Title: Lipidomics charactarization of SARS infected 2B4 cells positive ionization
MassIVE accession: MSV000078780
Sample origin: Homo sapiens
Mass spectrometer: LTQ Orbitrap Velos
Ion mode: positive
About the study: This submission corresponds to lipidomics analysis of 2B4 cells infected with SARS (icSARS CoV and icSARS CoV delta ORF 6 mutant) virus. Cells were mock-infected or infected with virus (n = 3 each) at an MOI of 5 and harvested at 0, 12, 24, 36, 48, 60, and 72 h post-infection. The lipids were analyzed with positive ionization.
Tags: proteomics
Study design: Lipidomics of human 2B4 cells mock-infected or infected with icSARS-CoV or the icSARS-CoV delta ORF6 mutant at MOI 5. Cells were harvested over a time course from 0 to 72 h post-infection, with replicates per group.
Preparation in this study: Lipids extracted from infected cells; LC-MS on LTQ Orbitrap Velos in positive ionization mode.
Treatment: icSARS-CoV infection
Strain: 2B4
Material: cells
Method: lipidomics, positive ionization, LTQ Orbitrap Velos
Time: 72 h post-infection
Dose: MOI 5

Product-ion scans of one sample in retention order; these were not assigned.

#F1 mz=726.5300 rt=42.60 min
{"mzs": [361.3031,362.2944,363.3022,364.2870,365.2842,366.2849,585.6066,708.6047],
 "intensities": [17,31,23,72,100,56,2,36]}

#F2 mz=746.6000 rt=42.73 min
{"mzs": [184.0243,185.0185,186.0236,386.2500,605.5367,623.5280,703.4916],
 "intensities": [100,19,7,3,7,3,43]}

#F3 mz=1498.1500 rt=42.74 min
{"mzs": [124.9997,184.0729,185.0767,186.0774],
 "intensities": [2,100,18,11]}

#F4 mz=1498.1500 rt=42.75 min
{"mzs": [734.6523,735.6189,736.6337,737.6277,738.6719,749.6915,750.6883,751.6096,760.7010,761.6522,762.6357,763.6407,764.6182,775.7528,776.7354,777.7640,946.7177,1439.1692],
 "intensities": [22,66,100,68,21,11,14,8,26,78,100,85,28,12,17,13,7,14]}

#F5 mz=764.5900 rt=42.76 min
{"mzs": [124.9996,184.0729,185.0766,186.0773,187.0805],
 "intensities": [2,100,44,44,11]}

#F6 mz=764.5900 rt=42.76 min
{"mzs": [184.0236,185.0309,186.0375,187.0223,188.0256,623.5510,705.5224],
 "intensities": [100,50,53,12,3,5,5]}

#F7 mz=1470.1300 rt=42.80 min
{"mzs": [734.6168,735.6134,736.6207,748.5943,749.6356,750.6918,918.7565,919.7676,1411.1006],
 "intensities": [58,100,57,8,14,8,6,4,6]}

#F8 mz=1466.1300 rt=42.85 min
{"mzs": [704.7040,705.6097,706.6007,720.6962,731.7057,732.6112,734.6083,735.6647,760.6192,761.6458,762.6268,774.6718,889.7462,917.7654,918.7621,943.6798,944.7726,1407.2258],
 "intensities": [9,20,97,11,6,26,27,6,100,28,14,18,5,7,8,16,9,9]}

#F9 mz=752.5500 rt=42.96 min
{"mzs": [267.3270,361.2700,362.2805,363.2884,364.2575,365.2662,366.2605,387.2946,388.3002,389.2945,390.2917,391.2798,392.2721,610.5548,611.5690,693.5386,734.5632,735.3420],
 "intensities": [2,16,24,15,64,85,42,20,41,33,63,100,59,4,30,4,67,3]}

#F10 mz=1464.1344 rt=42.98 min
{"mzs": [703.5651,704.5813,705.2416,718.5620,730.6967,734.6236,760.6089,761.6382,774.6824,884.6764,885.8032,887.7300,943.6853,944.6562,1405.0988],
 "intensities": [6,82,3,9,7,6,100,11,13,2,3,6,15,13,7]}

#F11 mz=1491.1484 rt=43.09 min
{"mzs": [704.7016,705.6575,730.6084,731.6263,744.7396,745.7330,760.5974,761.6674,774.7344,775.6526,786.6963,787.7372,863.8107,914.7942,943.6976,944.7861,969.6868,1432.1686],
 "intensities": [5,7,33,74,5,6,100,34,9,6,11,8,3,5,94,3,3,8]}

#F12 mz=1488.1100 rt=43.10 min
{"mzs": [308.0552,669.7754,718.6283,719.7433,728.6320,732.7723,744.5780,754.6736,758.7659,760.6835,768.6858,770.6882,771.6721,884.5909,885.7817,910.7656,911.6951,953.8508],
 "intensities": [11,12,20,17,33,11,89,10,20,25,13,39,10,76,89,76,100,11]}

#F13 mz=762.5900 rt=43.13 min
{"mzs": [184.0114,185.0000,186.0034],
 "intensities": [100,28,11]}

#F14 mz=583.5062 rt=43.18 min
{"mzs": [175.0685,201.1299,203.1566,261.2622,267.1354,269.1556,271.2150,277.2041,279.2433,285.1859,287.1990,305.3263,425.4150,491.5052,509.5005,527.3761,547.5189,565.5005],
 "intensities": [5,6,11,6,7,21,7,7,100,15,7,5,6,20,7,66,6,34]}

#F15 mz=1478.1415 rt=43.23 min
{"mzs": [692.5433,716.6074,717.7787,718.6021,719.2874,732.6063,734.5988,744.6272,748.7119,758.6768,760.6172,761.6827,762.6351,774.6285,786.6064,901.7533,943.6812,1419.1481],
 "intensities": [5,2,6,100,3,10,10,17,2,3,75,6,2,15,4,4,10,7]}

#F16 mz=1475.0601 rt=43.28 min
{"mzs": [706.3306,714.6182,715.9626,720.6901,730.8503,731.7180,732.8406,744.7438,745.6620,761.7623,769.0336,769.8530,771.6407,782.7657,784.5217,927.7169,1416.1058,1457.1855],
 "intensities": [33,41,19,19,39,36,15,100,57,26,69,41,18,32,22,37,56,17]}

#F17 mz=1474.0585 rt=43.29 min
{"mzs": [705.7354,706.6525,707.6904,714.7049,718.6068,730.7653,732.7804,737.5052,744.7332,751.1080,758.7230,760.5518,768.4985,769.7043,770.7008,774.6656,926.8979,1415.2595],
 "intensities": [15,68,17,46,19,20,14,28,100,24,23,72,84,30,40,22,15,26]}

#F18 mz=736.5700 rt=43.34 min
{"mzs": [184.0385,185.0394,186.0199],
 "intensities": [100,31,12]}

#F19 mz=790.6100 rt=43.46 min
{"mzs": [184.0182,185.0115,186.0146,187.0139,550.3896,605.5720,635.5618,649.5815,731.5153,747.5151],
 "intensities": [100,33,28,7,4,7,2,24,29,2]}

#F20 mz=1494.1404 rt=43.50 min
{"mzs": [733.7690,734.6018,748.5979,760.6083,774.6792,917.7427,943.6990,1435.2081],
 "intensities": [3,92,14,100,14,6,5,6]}

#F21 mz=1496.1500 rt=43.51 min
{"mzs": [734.6237,735.6163,736.6133,748.6293,749.6375,750.6587,760.6292,761.6407,762.6388,774.6920,775.7416,776.6609,917.7223,918.7480,919.7166,944.7794,945.6721,1437.1687],
 "intensities": [50,94,52,8,15,8,52,100,63,6,15,12,3,5,6,7,3,10]}

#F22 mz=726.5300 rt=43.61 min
{"mzs": [337.2737,361.2556,362.2680,363.2774,364.2686,365.2644,366.2678,390.2584,546.5409,585.5620,708.5571],
 "intensities": [6,7,12,8,30,41,22,29,2,100,18]}

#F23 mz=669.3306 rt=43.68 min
{"mzs": [277.2477,295.2551,339.9920,613.5154,651.6642,652.3315],
 "intensities": [10,100,28,3,14,99]}

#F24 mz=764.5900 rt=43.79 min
{"mzs": [184.0084,185.0045,186.0232,187.0151,188.0113,378.3652,379.2853,609.5585,623.5284,705.5323,721.5688,746.5225],
 "intensities": [100,50,50,11,3,4,3,7,29,4,2,2]}

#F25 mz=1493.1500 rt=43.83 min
{"mzs": [706.7123,707.5735,732.6713,733.6223,734.6081,735.6970,746.6639,747.7141,759.7084,760.7141,761.5833,762.6009,774.6953,775.6711,786.6809,787.5894,944.7200,1434.2577],
 "intensities": [23,25,100,99,7,8,17,11,10,77,91,10,21,17,22,23,9,9]}

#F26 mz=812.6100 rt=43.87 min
{"mzs": [184.0264,185.0111,185.9910,627.5873],
 "intensities": [100,14,3,12]}

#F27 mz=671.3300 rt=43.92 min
{"mzs": [277.3173,295.2517,296.2784,297.2909,339.9969,341.1059,342.0767,654.2592],
 "intensities": [2,43,15,18,8,3,12,100]}

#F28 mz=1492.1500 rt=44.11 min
{"mzs": [706.6249,720.6578,730.6569,731.6787,732.6304,734.6069,746.6577,758.6832,760.6241,761.6597,774.6899,786.6406,800.6555,915.6084,943.6995,969.8094,1433.1927],
 "intensities": [20,2,2,4,100,4,9,7,92,4,17,20,3,4,8,2,6]}

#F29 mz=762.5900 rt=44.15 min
{"mzs": [184.0342,185.0332,186.0530,378.2659],
 "intensities": [100,28,11,3]}

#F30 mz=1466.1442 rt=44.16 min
{"mzs": [705.6131,706.5964,720.6678,732.6793,734.5848,748.5892,760.6318,761.7526,774.6726,889.7064,943.7407,944.7875,1407.2485],
 "intensities": [3,100,8,16,13,3,75,5,14,6,12,2,4]}

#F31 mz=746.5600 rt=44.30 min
{"mzs": [184.0251,185.0363,186.0317,577.5816,603.5607,604.6038,605.5858,703.5169],
 "intensities": [100,7,2,10,3,4,41,20]}

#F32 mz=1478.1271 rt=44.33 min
{"mzs": [692.5734,716.6849,717.6598,718.6014,719.5587,732.6909,734.5746,744.5934,746.7037,760.5964,761.5591,762.5836,774.6346,786.6506,901.8186,943.6925,1419.1323],
 "intensities": [8,3,3,100,2,14,5,9,3,67,5,2,15,7,3,9,6]}

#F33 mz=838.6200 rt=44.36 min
{"mzs": [183.9995,185.0033,186.0004,653.5820],
 "intensities": [100,20,5,19]}

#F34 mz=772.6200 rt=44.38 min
{"mzs": [184.0116,184.9894,186.0269,603.5797,631.5601,729.5270],
 "intensities": [100,19,6,3,3,19]}

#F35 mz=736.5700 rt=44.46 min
{"mzs": [184.0131,185.0032,186.0144],
 "intensities": [100,31,12]}

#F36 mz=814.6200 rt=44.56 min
{"mzs": [184.0064,185.0206,186.0134,629.5908,673.5543,674.5013,691.5811,755.5443,771.5197,772.5469],
 "intensities": [100,22,7,19,49,3,4,10,56,4]}

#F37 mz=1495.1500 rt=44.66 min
{"mzs": [732.6669,733.6394,734.6342,735.6300,748.6848,749.6176,760.6160,761.6440,762.6878,763.6146,774.6926,775.6595,917.8519,918.7419,943.7382,944.7769,1436.1637],
 "intensities": [4,6,84,78,12,11,99,100,7,3,12,14,3,6,5,5,15]}

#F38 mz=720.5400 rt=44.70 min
{"mzs": [184.0301,185.0146,577.5859,578.6191,579.5506,580.1636],
 "intensities": [24,3,9,14,100,5]}

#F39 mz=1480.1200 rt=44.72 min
{"mzs": [706.6151,718.6239,719.6829,720.5905,732.6566,733.5975,734.7115,745.6155,746.6854,748.6297,760.5857,761.6352,762.6173,774.6360,775.6986,943.6780,944.7004,1421.1669],
 "intensities": [15,46,94,100,47,12,32,12,29,31,87,58,51,30,12,8,8,18]}

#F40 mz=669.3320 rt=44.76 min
{"mzs": [277.2674,295.2623,340.0039,651.1066,652.2791,652.9011],
 "intensities": [11,87,32,5,100,3]}

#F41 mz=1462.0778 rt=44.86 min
{"mzs": [603.6158,676.5493,692.7283,704.5861,718.5430,730.7292,732.7715,733.4949,744.6759,745.7274,746.7128,758.6005,770.7550,875.6541,885.8125,901.6051,1159.7898,1417.8057],
 "intensities": [100,26,46,30,100,18,50,15,97,13,27,21,94,18,48,31,17,14]}

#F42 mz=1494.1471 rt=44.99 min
{"mzs": [732.5517,733.5806,734.5872,747.7194,748.6816,760.5723,761.5658,762.6422,774.6041,775.7053,787.5483,917.7213,943.6492,1435.1090],
 "intensities": [8,13,97,3,12,100,15,7,15,4,2,7,6,7]}

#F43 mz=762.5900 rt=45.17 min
{"mzs": [184.0346,185.0253,186.0321,378.2660,385.3101,744.6580],
 "intensities": [100,32,11,14,5,2]}

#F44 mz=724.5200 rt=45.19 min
{"mzs": [361.2896,364.2719,583.5479,706.5591],
 "intensities": [32,100,2,15]}

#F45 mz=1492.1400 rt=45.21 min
{"mzs": [705.6213,706.5903,718.6323,720.6834,731.7753,732.5982,733.6826,734.6985,746.6167,758.6730,760.6018,774.6717,786.6598,800.6454,915.7416,943.6868,969.6304,1433.1971],
 "intensities": [3,24,4,3,3,100,3,6,14,10,99,20,20,5,5,8,4,7]}

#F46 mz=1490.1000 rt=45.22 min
{"mzs": [604.6676,703.7888,704.6528,716.5923,730.5884,732.6945,734.6484,744.7500,746.6904,758.7064,760.6223,774.7631,786.6613,787.6879,943.7614,969.7509,970.7683,1431.2150],
 "intensities": [16,23,39,14,95,73,32,44,29,72,100,24,79,27,15,18,27,22]}

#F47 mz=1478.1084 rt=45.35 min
{"mzs": [692.6846,716.6761,717.7153,718.6072,732.6478,733.8950,734.6219,744.6624,746.6823,760.6301,761.6124,762.7043,774.6151,786.7559,800.7316,943.6962,969.8512,1419.1771],
 "intensities": [14,3,6,100,14,3,7,10,4,83,6,4,13,10,2,12,3,8]}

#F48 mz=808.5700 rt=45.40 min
{"mzs": [184.0408,185.0456,625.5557,652.5766,653.6030,748.7755,749.5461,750.1570],
 "intensities": [100,3,19,3,8,3,94,4]}

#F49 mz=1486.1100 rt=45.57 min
{"mzs": [577.6511,690.7104,691.9453,692.7062,706.6099,718.7090,732.9422,744.6519,746.6140,768.6163,770.0229,770.8441,782.6487,793.7506,794.7195,796.8170,951.6643,1427.1849],
 "intensities": [12,15,15,74,28,70,20,18,13,88,17,18,46,12,100,32,20,16]}

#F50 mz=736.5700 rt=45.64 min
{"mzs": [184.0138,185.0157,185.9965,378.2625,693.5486,718.6047],
 "intensities": [100,29,15,4,2,2]}

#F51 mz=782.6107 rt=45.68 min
{"mzs": [184.0410,599.5394,627.5886,641.5899,723.5266,724.2495],
 "intensities": [100,16,5,11,83,4]}

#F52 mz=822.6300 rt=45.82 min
{"mzs": [184.0267,185.0083,186.0179,554.4207,555.3865,639.5392,681.6126,763.5748],
 "intensities": [100,10,4,2,3,3,12,6]}

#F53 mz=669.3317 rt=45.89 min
{"mzs": [277.2579,295.2588,339.9846,613.4570,650.4824,652.2310],
 "intensities": [7,86,24,31,2,100]}

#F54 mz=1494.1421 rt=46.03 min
{"mzs": [718.6832,719.6046,720.6622,732.6122,733.7279,734.6071,748.0671,748.7228,760.6111,761.7209,762.6413,774.6768,775.7388,776.6494,917.7748,943.7416,944.7397,1435.2413],
 "intensities": [4,4,4,7,17,85,4,14,100,16,6,19,7,5,5,9,7,7]}

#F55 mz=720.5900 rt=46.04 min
{"mzs": [184.0427,185.0260,186.0330,280.2714,577.5566,578.5793,579.5544,580.1634,720.5989],
 "intensities": [100,14,5,3,5,6,48,2,3]}

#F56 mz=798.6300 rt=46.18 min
{"mzs": [184.0386,185.0394,186.0019,459.2462,460.3308,613.5740,615.6431,655.6660,656.6064,657.6308,738.5886,739.5574,755.5757],
 "intensities": [100,22,7,2,2,3,3,3,2,15,5,23,3]}

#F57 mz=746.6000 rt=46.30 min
{"mzs": [184.0334,185.0171,186.0144,505.3688,506.3643,605.5631],
 "intensities": [100,16,5,4,3,10]}

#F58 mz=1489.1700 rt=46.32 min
{"mzs": [718.6123,719.6315,744.6459,745.6573,758.6385,759.6584,770.6551,771.6669,927.6919,928.6962,1430.2146],
 "intensities": [8,7,100,100,14,13,9,10,6,8,6]}

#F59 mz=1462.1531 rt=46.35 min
{"mzs": [718.6451,719.6470,732.6473,733.7328,744.6559,745.6821,758.6378,759.6793,901.7897,902.7307,927.6987,928.7363,1404.1915],
 "intensities": [90,87,13,14,95,100,14,15,7,7,6,8,12]}

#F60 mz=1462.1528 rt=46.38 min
{"mzs": [718.6182,732.6228,744.6364,758.6633,901.7466,927.6725,1403.2095],
 "intensities": [96,14,100,15,6,5,6]}
